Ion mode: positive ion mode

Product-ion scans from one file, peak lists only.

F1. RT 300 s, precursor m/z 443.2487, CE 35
(242.149 | 4)
(369.187 | 5)
(377.701 | 4)
(411.732 | 3)
(417.708 | 4)
(425.729 | 6)
(426.222 | 12)
(426.723 | 4)
(434.243 | 100)
(434.743 | 47)
(435.244 | 8)

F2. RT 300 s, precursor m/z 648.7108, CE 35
(223.106 | 20)
(472.002 | 15)
(510.237 | 27)
(518.518 | 15)
(540.300 | 18)
(572.536 | 16)
(572.788 | 25)
(573.039 | 21)
(581.274 | 14)
(582.287 | 23)
(582.540 | 14)
(586.793 | 44)
(587.044 | 57)
(587.293 | 32)
(595.089 | 18)
(595.289 | 30)
(595.490 | 31)
(598.691 | 61)
(598.891 | 100)
(599.092 | 71)
(599.293 | 50)
(599.492 | 24)
(600.297 | 16)
(604.551 | 36)
(604.802 | 41)
(605.053 | 28)
(618.865 | 15)
(629.002 | 38)
(629.094 | 14)
(629.668 | 25)
(632.309 | 36)
(632.560 | 44)
(632.810 | 28)
(636.812 | 19)
(637.060 | 14)
(637.310 | 22)

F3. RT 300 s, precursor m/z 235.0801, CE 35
(85.029 | 16)
(86.096 | 33)
(121.101 | 7)
(135.003 | 12)
(162.055 | 7)
(179.107 | 100)
(186.128 | 16)
(188.022 | 8)
(188.128 | 9)
(188.143 | 10)
(189.020 | 15)
(189.043 | 60)
(189.066 | 8)
(189.163 | 7)
(190.017 | 8)
(190.938 | 11)
(193.930 | 7)
(204.008 | 8)
(206.032 | 14)
(207.031 | 82)
(207.054 | 92)
(208.026 | 15)
(211.985 | 20)
(212.946 | 17)
(215.971 | 17)
(216.123 | 27)
(216.138 | 11)
(216.975 | 11)
(217.097 | 17)
(217.133 | 7)
(217.159 | 11)
(217.195 | 30)
(218.012 | 11)
(218.081 | 12)
(218.117 | 7)
(229.995 | 10)

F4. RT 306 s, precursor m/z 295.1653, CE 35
(161.107 | 100)
(162.110 | 5)

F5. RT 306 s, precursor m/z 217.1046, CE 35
(70.065 | 5)
(80.948 | 4)
(116.070 | 4)
(126.091 | 11)
(133.101 | 4)
(155.070 | 4)
(170.081 | 18)
(170.117 | 5)
(173.080 | 3)
(173.997 | 11)
(174.102 | 5)
(174.969 | 4)
(175.086 | 4)
(176.972 | 4)
(181.049 | 9)
(181.061 | 4)
(189.044 | 3)
(194.974 | 5)
(195.061 | 4)
(198.076 | 100)
(198.112 | 36)
(199.061 | 31)
(199.079 | 14)
(199.096 | 4)
(199.116 | 8)
(199.145 | 3)
(200.092 | 6)
(200.128 | 23)
(207.054 | 12)
(212.984 | 6)

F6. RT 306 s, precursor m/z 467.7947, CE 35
(154.086 | 25)
(197.129 | 16)
(215.139 | 52)
(216.143 | 5)
(288.192 | 7)
(306.203 | 46)
(307.206 | 6)
(324.192 | 6)
(342.202 | 100)
(343.206 | 16)
(373.737 | 6)
(379.255 | 6)
(433.266 | 59)
(434.269 | 11)
(437.269 | 4)
(458.790 | 11)
(459.291 | 4)

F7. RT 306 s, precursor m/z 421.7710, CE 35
(154.086 | 40)
(155.090 | 4)
(172.097 | 80)
(173.100 | 7)
(197.128 | 11)
(215.139 | 24)
(245.150 | 6)
(246.133 | 3)
(263.160 | 71)
(264.164 | 7)
(290.694 | 19)
(291.196 | 5)
(306.203 | 15)
(314.705 | 4)
(327.221 | 5)
(327.712 | 14)
(328.214 | 5)
(336.226 | 100)
(336.728 | 30)
(337.229 | 5)
(342.202 | 5)
(363.045 | 37)
(367.234 | 5)
(372.914 | 3)
(376.239 | 9)
(385.244 | 14)
(391.244 | 7)
(391.746 | 4)
(403.760 | 4)
(412.213 | 4)
(412.275 | 11)
(412.766 | 44)
(413.260 | 26)
(413.759 | 8)

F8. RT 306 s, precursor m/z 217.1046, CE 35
(80.948 | 5)
(126.091 | 11)
(155.070 | 4)
(170.081 | 10)
(171.092 | 4)
(172.096 | 11)
(174.021 | 5)
(176.971 | 3)
(181.049 | 31)
(185.001 | 9)
(190.016 | 5)
(198.076 | 49)
(198.112 | 29)
(199.060 | 100)
(199.095 | 4)
(199.114 | 3)
(200.091 | 4)
(200.128 | 11)
(207.054 | 11)

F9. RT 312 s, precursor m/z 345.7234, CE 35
(154.086 | 11)
(172.097 | 10)
(197.129 | 5)
(215.139 | 30)
(252.167 | 5)
(306.202 | 9)
(315.197 | 60)
(315.698 | 18)
(327.713 | 6)
(336.719 | 100)
(337.219 | 34)
(337.720 | 5)

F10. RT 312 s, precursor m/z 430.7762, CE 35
(154.086 | 45)
(172.097 | 52)
(173.100 | 4)
(197.128 | 24)
(215.139 | 86)
(216.143 | 8)
(232.166 | 6)
(245.150 | 4)
(263.160 | 72)
(264.164 | 7)
(278.179 | 5)
(299.700 | 31)
(300.201 | 8)
(306.202 | 69)
(307.205 | 8)
(315.197 | 4)
(323.710 | 8)
(332.920 | 11)
(336.226 | 5)
(336.718 | 29)
(337.219 | 10)
(342.202 | 9)
(345.231 | 100)
(345.733 | 31)
(346.234 | 5)
(350.930 | 8)
(367.233 | 8)
(384.261 | 8)
(385.243 | 10)
(395.138 | 12)
(400.250 | 9)
(412.766 | 4)
(412.876 | 5)
(421.771 | 55)
(422.264 | 53)
(422.764 | 17)

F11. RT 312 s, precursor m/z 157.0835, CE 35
(72.081 | 4)
(84.081 | 92)
(86.096 | 4)
(96.081 | 4)
(98.060 | 5)
(100.076 | 100)
(110.071 | 17)
(110.096 | 6)
(111.092 | 4)
(112.076 | 11)
(112.100 | 53)
(112.112 | 14)
(112.976 | 62)
(113.964 | 4)
(114.055 | 4)
(114.066 | 7)
(114.091 | 8)
(115.964 | 37)
(116.071 | 8)
(125.003 | 15)
(126.025 | 5)
(127.123 | 18)
(128.071 | 7)
(128.094 | 62)
(128.107 | 9)
(129.070 | 8)
(129.102 | 7)
(130.065 | 8)
(131.974 | 5)
(132.982 | 7)
(133.974 | 21)
(138.091 | 12)
(139.075 | 6)
(139.112 | 6)
(140.070 | 13)
(147.031 | 4)

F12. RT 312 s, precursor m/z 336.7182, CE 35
(154.086 | 10)
(172.097 | 19)
(215.139 | 12)
(243.162 | 4)
(290.694 | 4)
(306.191 | 10)
(327.713 | 100)
(328.214 | 28)
(328.716 | 5)
